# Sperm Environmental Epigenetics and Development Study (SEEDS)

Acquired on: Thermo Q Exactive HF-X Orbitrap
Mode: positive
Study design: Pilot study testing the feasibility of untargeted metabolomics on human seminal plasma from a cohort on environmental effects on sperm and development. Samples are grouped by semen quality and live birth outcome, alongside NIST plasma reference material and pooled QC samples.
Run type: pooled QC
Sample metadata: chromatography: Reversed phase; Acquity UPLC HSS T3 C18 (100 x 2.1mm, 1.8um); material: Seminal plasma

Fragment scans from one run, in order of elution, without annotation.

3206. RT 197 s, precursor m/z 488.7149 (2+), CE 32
84.0443 385
84.0810 344
129.1024 999
130.0503 358
141.0656 361
159.0765 453
187.0711 693
262.1390 360
488.7150 539
661.3125 407

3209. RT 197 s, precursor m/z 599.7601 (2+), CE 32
84.0811 229
105.0661 161
110.0715 291
129.1030 246
216.0981 127
276.1472 152
526.2206 139
526.7384 107
590.7725 148
599.7586 999

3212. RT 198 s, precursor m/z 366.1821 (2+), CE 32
84.0443 999
84.0812 312
101.0713 231
129.1025 463
136.0760 789
181.0612 316
297.6724 202
359.5084 305
417.7094 264
431.2757 243

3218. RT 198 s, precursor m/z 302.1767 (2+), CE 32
60.0449 314
84.0446 632
84.0813 284
86.0964 999
110.0721 227
126.0558 260
129.1027 485
147.0775 302
284.0504 390
293.1714 363

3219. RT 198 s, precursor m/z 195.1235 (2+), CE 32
69.0700 85
84.0445 293
84.0809 305
86.0965 679
129.1024 999
163.1155 135
222.1241 82
240.1343 175
257.1606 71
260.1983 58

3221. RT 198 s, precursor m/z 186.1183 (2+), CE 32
69.0701 67
84.0445 309
84.0809 328
86.0965 590
106.5734 57
126.0552 74
129.1024 999
130.1058 49
222.1239 71
240.1345 99

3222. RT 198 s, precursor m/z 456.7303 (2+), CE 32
74.0602 134
86.0964 62
110.0714 538
156.0770 630
203.1025 131
231.0984 67
341.6841 83
456.7306 999
729.3874 63
757.3818 90

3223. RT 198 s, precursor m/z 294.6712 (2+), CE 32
55.0548 88
72.0809 999
84.0811 93
129.1025 339
239.1504 139
240.1326 130
276.1449 98
294.6708 102
472.2431 128
489.2641 106

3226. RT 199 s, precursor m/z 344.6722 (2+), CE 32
70.0656 85
84.0447 125
86.0965 377
88.0397 100
110.0710 151
183.1133 79
201.1233 999
229.1187 96
460.2251 647
461.2274 98

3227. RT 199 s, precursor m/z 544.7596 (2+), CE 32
84.0444 147
84.0809 144
101.0712 173
110.0714 564
120.0809 491
129.1023 216
471.2310 143
535.7594 177
536.2537 139
544.7597 999

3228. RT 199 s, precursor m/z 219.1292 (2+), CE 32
70.0652 583
86.0965 999
110.0714 739
187.1079 716
205.0119 446
206.9803 265
235.1191 284
288.1423 247
306.1555 317
324.1656 215

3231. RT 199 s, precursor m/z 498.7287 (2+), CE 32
84.0445 182
84.0809 241
86.0966 433
110.0715 999
129.1022 372
187.1441 405
200.1392 195
444.7050 122
592.2795 143
592.6091 148

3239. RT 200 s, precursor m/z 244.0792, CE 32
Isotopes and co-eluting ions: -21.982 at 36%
70.0651 40
84.0445 85
84.0807 92
88.0392 43
133.0608 42
226.0694 101
229.9295 63
230.0035 42
244.0777 999

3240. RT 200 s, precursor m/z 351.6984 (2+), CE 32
70.0653 100
84.0444 213
102.0550 119
286.1504 105
287.1791 115
295.1561 435
295.6573 105
342.6932 106
343.1876 99
351.6982 999

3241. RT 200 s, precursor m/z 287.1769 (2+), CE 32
70.0653 114
84.0445 129
86.0965 126
175.1192 87
221.6300 93
222.6571 77
230.6351 604
231.1362 113
248.6476 84
287.1772 999

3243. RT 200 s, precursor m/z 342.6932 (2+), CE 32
70.0653 84
84.0445 167
86.0965 103
112.0868 58
166.1138 48
222.6552 66
286.1511 419
286.6496 138
313.1686 102
342.6930 999

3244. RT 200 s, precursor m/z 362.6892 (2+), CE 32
70.0653 58
115.0869 69
297.1419 176
306.1476 75
353.6842 127
354.1799 85
362.6895 999
529.2731 63
571.2957 77
702.3912 87

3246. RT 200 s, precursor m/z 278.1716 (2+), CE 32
70.0653 230
84.0445 119
86.0965 134
112.0871 138
221.6299 577
222.1306 110
225.6457 92
248.6477 125
263.6491 129
278.1721 999

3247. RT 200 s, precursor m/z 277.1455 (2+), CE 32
70.0653 823
84.0445 237
112.0871 523
115.0867 116
157.1087 113
233.6237 88
263.1484 999
263.6493 253
277.1452 590
414.2097 382

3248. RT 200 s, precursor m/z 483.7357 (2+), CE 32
84.0448 108
88.0396 180
129.1028 121
133.0611 381
136.0757 185
244.0933 233
417.7130 129
483.7357 999
594.3360 194
723.3808 214

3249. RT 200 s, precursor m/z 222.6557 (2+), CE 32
70.0653 79
84.0445 232
86.0964 53
166.1137 122
207.0325 239
209.0117 60
222.6563 82
225.0430 999
227.0223 78
278.1715 65

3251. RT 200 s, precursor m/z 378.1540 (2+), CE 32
70.0653 630
112.0872 752
304.1039 358
305.1308 269
313.1099 352
325.6273 403
327.1270 353
369.1515 430
369.6521 999
378.1567 529

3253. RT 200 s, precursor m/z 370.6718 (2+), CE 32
86.0966 80
112.0868 76
129.1021 124
297.1493 118
305.1249 100
306.1519 101
353.1510 103
361.6664 153
362.1609 244
370.6718 999

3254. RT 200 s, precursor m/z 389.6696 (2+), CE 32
84.0808 176
129.1024 999
222.1245 95
230.6167 55
240.1343 572
241.1339 46
258.1445 102
260.1965 74
364.6549 61
371.2286 259

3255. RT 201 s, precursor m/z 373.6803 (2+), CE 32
86.0960 58
230.6170 74
293.1701 63
308.1321 58
363.6780 212
364.1765 55
364.6725 81
365.1715 64
373.6804 999
724.3641 60

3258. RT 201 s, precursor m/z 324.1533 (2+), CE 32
70.0651 237
72.0805 210
84.0442 190
88.0392 246
127.0868 139
130.0499 145
142.0868 147
148.0611 144
187.1080 999
433.2008 715

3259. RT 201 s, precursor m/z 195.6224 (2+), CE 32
84.0446 310
84.0810 288
86.0965 696
105.9352 114
129.1024 999
130.1059 82
149.9618 207
163.1151 120
222.1243 84
240.1349 150

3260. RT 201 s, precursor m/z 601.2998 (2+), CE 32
110.0721 137
129.0658 88
156.0771 87
210.0506 986
461.1655 367
532.7686 225
533.2786 126
601.3035 999
740.3459 248
741.3336 87

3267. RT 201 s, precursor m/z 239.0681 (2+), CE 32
70.0652 151
84.0446 119
84.0810 80
107.0492 195
120.0809 485
194.0467 288
203.0522 283
216.5576 999
217.0582 193
225.5628 109

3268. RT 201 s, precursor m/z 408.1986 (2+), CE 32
84.0443 270
84.0805 365
129.1024 999
240.1336 298
245.0042 247
259.9988 275
261.0021 283
262.1415 259
363.1653 296
408.1954 329

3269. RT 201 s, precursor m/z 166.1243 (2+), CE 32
103.0543 26
120.0809 999
131.0492 36

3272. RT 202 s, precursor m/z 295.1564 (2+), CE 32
70.0654 232
84.0443 373
102.0557 135
112.0872 122
166.1140 219
175.1200 234
230.6360 162
286.1490 277
286.6433 219
295.1574 999

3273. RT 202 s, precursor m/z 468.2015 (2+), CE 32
70.0653 487
110.0716 714
129.1029 999
156.0818 413
183.0792 349
247.0927 824
262.1364 445
269.1631 520
431.1943 431
661.3209 450

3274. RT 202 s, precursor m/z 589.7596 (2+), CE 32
147.0754 65
210.0504 999
211.0517 61
433.1398 68
477.1298 133
594.1189 89
607.1210 98
625.1236 83
702.3832 85
740.3320 96

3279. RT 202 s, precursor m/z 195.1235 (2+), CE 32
69.0707 109
84.0445 418
84.0812 288
86.0965 599
105.9353 245
125.0720 137
129.1022 999
135.0816 246
149.9606 432
240.1342 203

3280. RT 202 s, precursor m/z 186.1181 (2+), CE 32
84.0445 403
84.0804 117
86.0965 179
116.9664 52
126.0550 999
129.1025 336
138.0552 99
144.0652 178
168.0650 95
172.9928 163

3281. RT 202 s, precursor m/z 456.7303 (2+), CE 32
110.0716 303
120.0806 939
166.0870 195
210.0509 999
211.0548 351
291.0984 375
309.0946 318
438.1132 213
456.7295 294
458.5686 193

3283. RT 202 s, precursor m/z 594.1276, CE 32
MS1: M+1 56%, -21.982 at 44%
210.0502 999
407.0665 40
594.1276 133

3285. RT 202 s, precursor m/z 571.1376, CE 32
139.9403 92
141.0552 233
142.0632 143
167.9357 184
183.9304 89
210.0517 130
244.0031 132
259.9985 128
362.0684 724
407.0660 999

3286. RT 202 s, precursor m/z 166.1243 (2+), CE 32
103.0544 26
120.0809 999
131.0492 39

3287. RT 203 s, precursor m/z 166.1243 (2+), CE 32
103.0545 27
120.0809 999
131.0493 35

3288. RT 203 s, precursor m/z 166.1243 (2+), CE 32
103.0543 25
120.0809 999
131.0493 37

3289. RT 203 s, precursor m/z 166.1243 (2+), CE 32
103.0543 27
120.0809 999
131.0493 35

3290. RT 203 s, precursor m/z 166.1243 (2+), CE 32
103.0543 28
120.0809 999
131.0492 36

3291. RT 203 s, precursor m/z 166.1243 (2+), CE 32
103.0545 27
120.0809 999
131.0493 34

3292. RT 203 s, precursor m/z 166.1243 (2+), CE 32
103.0544 29
120.0809 999
131.0493 36

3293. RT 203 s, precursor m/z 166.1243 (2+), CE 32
103.0544 25
120.0809 999
131.0493 35

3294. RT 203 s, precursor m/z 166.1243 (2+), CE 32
103.0544 25
120.0809 999
131.0493 36

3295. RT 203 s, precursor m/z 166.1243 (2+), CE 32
103.0544 25
120.0809 999
131.0492 36

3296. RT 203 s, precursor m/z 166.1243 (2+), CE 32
103.0544 26
120.0809 999
131.0493 36

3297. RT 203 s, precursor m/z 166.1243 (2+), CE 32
103.0543 27
120.0809 999
131.0493 36

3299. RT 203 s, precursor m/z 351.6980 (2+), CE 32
84.0445 169
86.0964 84
102.0555 84
222.6551 90
287.1773 82
295.1566 322
295.6603 80
342.6951 95
343.1872 116
351.6984 999

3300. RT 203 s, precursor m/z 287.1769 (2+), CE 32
70.0653 156
84.0439 131
86.0965 101
112.0868 80
175.1183 95
214.0855 125
229.1097 410
230.6350 581
231.1364 81
287.1782 999

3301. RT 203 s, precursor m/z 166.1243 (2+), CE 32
103.0543 24
120.0809 999
131.0493 34

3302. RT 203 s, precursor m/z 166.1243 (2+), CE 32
103.0542 24
120.0809 999
131.0493 38

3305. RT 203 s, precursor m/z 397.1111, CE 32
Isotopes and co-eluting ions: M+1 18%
210.0503 999
397.1086 29

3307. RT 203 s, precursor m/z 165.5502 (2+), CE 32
103.0543 21
120.0810 999
131.0494 33

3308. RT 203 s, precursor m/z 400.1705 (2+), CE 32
70.0653 999
87.0554 129
88.0394 175
98.0235 106
116.0708 574
140.0343 124
141.0661 99
196.0610 88
348.1405 107
501.2382 107

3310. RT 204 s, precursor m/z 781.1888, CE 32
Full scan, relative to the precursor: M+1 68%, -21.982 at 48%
210.0502 999
407.0695 41
594.1279 316

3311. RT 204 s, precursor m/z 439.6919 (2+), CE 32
84.0447 102
110.0714 160
130.0501 398
136.0759 999
147.0766 922
293.1137 225
310.1397 668
311.1417 68
390.7047 237
391.2089 78

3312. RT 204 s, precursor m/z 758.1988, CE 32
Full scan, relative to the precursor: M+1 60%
117.9883 62
169.9256 21
210.0500 999
282.9871 51
316.9883 32
407.0678 38
430.0562 619
430.1935 26
502.0658 216
534.6265 20

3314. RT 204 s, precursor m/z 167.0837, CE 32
104.0578 29
120.0809 154
121.0844 999
132.0528 43

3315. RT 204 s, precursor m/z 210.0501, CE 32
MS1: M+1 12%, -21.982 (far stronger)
117.9865 6
164.0565 14
192.0523 14
210.0502 999

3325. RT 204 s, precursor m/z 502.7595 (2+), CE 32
70.0652 39
116.0707 108
143.0818 57
161.0918 53
380.1914 47
445.7389 103
458.2541 58
494.2470 378
494.7479 151
502.7602 999

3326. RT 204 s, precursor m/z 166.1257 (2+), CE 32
103.0544 22
120.0809 999
131.0494 35

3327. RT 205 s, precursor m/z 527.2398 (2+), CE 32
86.0965 451
87.0554 180
88.0394 339
110.0715 394
155.1177 200
183.1128 230
200.1394 999
213.0983 321
228.1340 352
826.3432 424

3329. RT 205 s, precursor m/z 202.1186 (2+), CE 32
86.0965 999
88.0395 360
112.0872 212
113.0601 201
132.1021 136
189.0010 213
212.1136 294
214.1304 256
255.1073 496
288.2020 142

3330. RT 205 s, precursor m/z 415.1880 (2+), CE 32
84.0443 462
84.0806 570
102.0549 401
129.1021 999
141.0656 611
159.0771 757
187.0718 371
226.1179 522
262.1399 449
337.1478 322

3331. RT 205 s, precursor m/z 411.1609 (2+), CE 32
70.0653 75
110.0721 38
116.0706 52
340.6385 107
341.1432 48
386.2152 56
389.1662 999
389.6669 360
392.1092 38
755.3341 41

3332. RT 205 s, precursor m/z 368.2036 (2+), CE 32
110.0709 137
136.0615 116
150.0526 172
152.0320 480
170.0430 999
222.0451 336
239.1364 262
240.0538 133
311.6597 227
359.1951 133

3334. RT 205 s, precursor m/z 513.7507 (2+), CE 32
84.0810 54
86.0965 82
110.0711 225
111.0758 54
129.1032 95
491.2430 249
491.7335 152
505.2356 157
505.7434 61
513.7493 999

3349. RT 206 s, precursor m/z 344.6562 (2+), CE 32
84.0808 192
110.0714 596
136.0759 939
165.0545 164
182.0826 260
195.0863 191
218.1272 217
283.6243 208
322.6619 999
323.1617 222

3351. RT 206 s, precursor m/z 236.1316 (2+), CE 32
56.0498 381
74.0602 999
84.0445 941
110.0717 962
166.0621 360
236.1302 334
239.1137 327
251.1508 625
257.1255 382
352.1947 297

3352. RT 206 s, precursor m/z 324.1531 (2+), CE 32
70.0651 154
72.0809 221
84.0440 177
88.0394 154
102.0543 139
127.0868 193
187.1077 999
215.1015 108
231.0788 302
433.2034 596

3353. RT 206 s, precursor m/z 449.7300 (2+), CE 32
70.0652 268
84.0450 169
84.0809 149
110.0715 539
120.0805 161
129.1032 290
147.0769 161
327.6698 999
328.1718 312
449.7276 518

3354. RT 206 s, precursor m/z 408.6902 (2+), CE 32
72.0808 269
84.0445 369
84.0809 430
110.0584 154
128.0702 156
129.1023 999
240.1342 283
262.1396 215
328.1124 224
408.6913 653

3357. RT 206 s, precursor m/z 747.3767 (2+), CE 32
129.1019 97
216.2669 96
579.4321 75
747.3840 999
1033.4540 91

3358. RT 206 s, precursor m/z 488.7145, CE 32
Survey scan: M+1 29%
70.0658 285
84.0438 609
84.0808 485
110.0720 999
129.1029 889
141.0697 323
159.0788 325
173.9004 304
302.8111 448

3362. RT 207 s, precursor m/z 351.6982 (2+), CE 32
70.0652 84
84.0445 205
102.0551 97
286.1512 91
287.1766 86
295.1564 371
295.6567 90
313.1676 94
343.1866 89
351.6984 999

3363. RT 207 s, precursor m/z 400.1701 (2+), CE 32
70.0653 778
84.0444 465
84.0805 257
87.0549 173
88.0395 315
110.0714 999
116.0708 397
120.0801 214
129.1018 257
136.0760 455

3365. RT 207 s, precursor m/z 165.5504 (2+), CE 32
88.9688 20
120.0810 999
131.0495 41

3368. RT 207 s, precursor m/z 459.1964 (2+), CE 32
72.0809 376
84.0445 482
84.0809 380
102.0550 437
129.1024 999
185.0921 741
213.0876 330
229.0820 807
262.1406 479
661.3154 444

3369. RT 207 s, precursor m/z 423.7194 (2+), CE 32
84.0445 900
88.0394 807
110.0715 915
124.0395 349
136.0755 999
159.0765 903
182.0814 381
414.7149 423
423.7197 529
502.8870 349

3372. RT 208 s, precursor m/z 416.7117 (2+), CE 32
70.0655 438
84.0446 866
84.0807 366
86.0967 438
110.0719 470
129.1021 333
333.1530 370
389.6929 623
407.7045 659
416.7138 999

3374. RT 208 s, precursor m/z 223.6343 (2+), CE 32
56.2568 43
73.0470 33
191.0029 32
207.0325 956
208.0337 195
209.0114 265
210.0137 43
226.0437 999
227.0220 412
228.0222 76

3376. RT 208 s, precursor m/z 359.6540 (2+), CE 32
84.0447 802
84.0810 635
88.0398 785
103.4229 546
110.0719 695
163.5486 594
175.1204 999
329.1497 684
350.1953 835
433.2069 732

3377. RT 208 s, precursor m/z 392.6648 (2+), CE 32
70.0653 213
74.0606 442
84.0445 297
86.0965 999
110.0715 620
156.0771 189
203.1030 206
231.1002 186
270.1470 287
554.3152 193

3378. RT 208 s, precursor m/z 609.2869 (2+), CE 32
84.0441 151
84.0809 140
129.1021 440
136.0755 131
147.0776 132
268.1854 102
609.2917 999

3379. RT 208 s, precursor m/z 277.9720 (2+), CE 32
70.0657 478
84.0449 999
86.0966 682
148.8199 371
205.9878 557
221.6314 487
235.1722 719
236.4408 389
261.8902 447
267.7448 343

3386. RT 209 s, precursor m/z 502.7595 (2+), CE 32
72.0804 116
84.0447 204
84.0806 128
86.0960 103
88.0394 110
110.0716 999
129.1025 162
136.0753 248
209.1389 105
253.0939 97

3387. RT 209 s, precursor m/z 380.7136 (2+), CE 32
72.0809 412
84.0809 182
86.0965 999
129.1023 794
185.1649 969
186.1245 207
213.1599 289
419.2237 130
530.2587 125
548.2678 362

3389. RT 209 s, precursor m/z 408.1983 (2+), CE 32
84.0446 390
84.0808 439
102.0549 307
129.1024 999
130.0503 181
140.0704 280
240.1339 308
262.1413 167
363.1653 190
408.1986 268

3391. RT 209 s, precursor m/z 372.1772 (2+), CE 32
84.0445 123
84.0808 300
110.0716 777
129.1023 655
136.0756 439
165.0538 123
182.0820 157
267.6439 212
319.1401 141
372.1760 999

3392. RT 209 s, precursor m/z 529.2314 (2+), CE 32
84.0445 514
84.0807 320
101.0710 439
110.0718 477
129.1023 999
186.1223 337
227.0672 302
355.1260 305
445.2408 543
532.2787 293

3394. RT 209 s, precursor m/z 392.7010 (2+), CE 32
70.0658 166
74.0600 346
84.0448 189
86.0964 595
110.0713 560
149.0236 136
203.1020 338
231.0970 117
392.7007 999
554.3044 170

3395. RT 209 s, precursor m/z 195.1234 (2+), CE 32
84.0446 155
84.0812 132
84.9598 351
86.0966 217
105.9347 552
123.9459 137
125.0716 143
129.1024 444
149.9611 999
167.9720 310

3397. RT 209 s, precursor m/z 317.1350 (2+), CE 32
84.0447 755
84.0811 403
86.0960 461
110.0716 530
130.0870 291
136.0762 369
143.1169 354
147.1137 999
302.7898 514
423.7254 386

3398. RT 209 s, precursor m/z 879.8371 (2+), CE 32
134.4684 506
137.7850 476
250.5157 548
401.8449 593
848.8185 651
858.3500 989
858.7698 528
871.3250 999
1226.6403 516

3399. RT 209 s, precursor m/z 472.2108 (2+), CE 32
72.0809 123
84.0445 218
110.0714 999
136.0758 107
209.1399 179
237.1359 88
463.2016 84
467.2179 169
467.4610 116
472.2094 348

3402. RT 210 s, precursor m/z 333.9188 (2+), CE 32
84.0444 445
84.0805 999
110.0711 510
126.6907 283
129.0639 344
129.1030 765
130.0858 428
290.1638 613
315.1715 301
571.6995 351

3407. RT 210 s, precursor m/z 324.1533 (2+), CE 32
70.0292 136
70.0654 133
72.0810 355
84.0445 237
88.0397 185
102.0552 390
112.0874 155
127.0870 140
187.1081 999
433.2039 681

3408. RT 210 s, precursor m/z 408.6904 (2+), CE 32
84.0443 636
84.0807 303
102.0550 808
129.1022 999
130.0503 397
140.0704 669
147.0765 386
185.0921 453
213.0863 311
346.2080 303

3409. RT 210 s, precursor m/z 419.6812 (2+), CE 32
84.0447 72
84.0808 132
102.0548 155
129.1023 410
130.0501 51
147.0770 63
240.1385 90
241.0821 45
419.6810 999
816.3662 59

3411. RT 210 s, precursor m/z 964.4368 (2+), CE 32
164.1182 64
209.1398 136
237.1345 73
652.2709 40
955.4250 36
955.9203 60
956.4158 41
964.4268 999
1024.5197 41
1276.5997 47

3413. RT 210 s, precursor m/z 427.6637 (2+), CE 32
84.0446 242
84.0802 87
88.0390 141
101.0704 88
110.0710 143
136.0752 154
159.0767 147
405.6560 120
419.1516 237
427.6633 999

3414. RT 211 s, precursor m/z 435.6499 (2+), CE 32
84.0445 949
102.0549 821
130.0504 440
147.0769 393
362.1242 999
362.6248 462
384.1363 699
384.6392 469
413.6339 448
435.6501 891

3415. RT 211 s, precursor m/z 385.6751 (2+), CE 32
70.0653 741
72.0808 180
112.0871 255
113.0708 221
115.0868 168
116.0707 818
158.0926 999
175.1191 596
183.1128 711
368.1953 131

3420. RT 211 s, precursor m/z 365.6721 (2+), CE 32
60.0446 916
70.0650 687
84.0446 999
86.0963 315
102.0550 587
129.0657 355
129.1022 435
138.0551 544
147.0767 335
201.1235 345

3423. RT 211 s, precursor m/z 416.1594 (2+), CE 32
58.8346 403
61.8610 447
70.0653 999
84.0448 438
84.0812 459
102.0157 412
305.4399 465

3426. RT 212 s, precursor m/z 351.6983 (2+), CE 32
70.0650 99
84.0444 242
86.0962 105
102.0549 138
286.1521 116
295.1560 432
295.6569 129
342.6976 104
343.1870 110
351.6983 999

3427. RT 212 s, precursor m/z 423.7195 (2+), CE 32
84.0443 623
88.0393 380
110.0714 580
136.0750 342
159.0764 414
358.1711 286
367.1800 206
414.7151 898
415.2102 312
423.7194 999

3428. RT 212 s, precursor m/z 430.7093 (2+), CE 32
72.0807 204
84.0445 686
84.0807 341
101.0708 228
102.0549 207
110.0715 999
129.1022 448
130.0496 435
147.0770 335
233.1566 175

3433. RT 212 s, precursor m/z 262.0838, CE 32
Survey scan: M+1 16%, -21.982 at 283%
218.0941 999
262.0838 179

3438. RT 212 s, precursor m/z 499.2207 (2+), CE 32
86.0965 438
88.0395 316
110.0713 316
155.1181 185
156.0768 312
183.1127 250
200.1394 999
228.1340 196
244.0927 135
770.3060 403

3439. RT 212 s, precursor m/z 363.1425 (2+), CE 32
84.0444 314
84.0808 270
102.0552 135
129.1016 327
130.0505 139
332.1181 140
340.6314 263
354.6278 728
355.1298 218
363.1426 999

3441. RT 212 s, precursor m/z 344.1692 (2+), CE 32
84.0444 999
102.0557 400
129.1031 499
130.0510 803
147.0768 585
201.1246 439
202.1279 423
235.0907 346
322.1195 470
335.6198 388

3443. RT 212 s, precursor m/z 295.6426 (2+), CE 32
70.0658 280
72.0809 323
84.0444 315
86.0972 455
110.0710 286
127.0885 273
187.1075 999
218.8678 297
264.1838 273
376.1851 609

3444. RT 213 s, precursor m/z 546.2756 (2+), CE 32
102.0555 54
129.0655 43
147.0768 62
423.7052 35
489.2535 80
489.7554 38
501.7657 35
537.7632 335
538.2625 145
546.2762 999
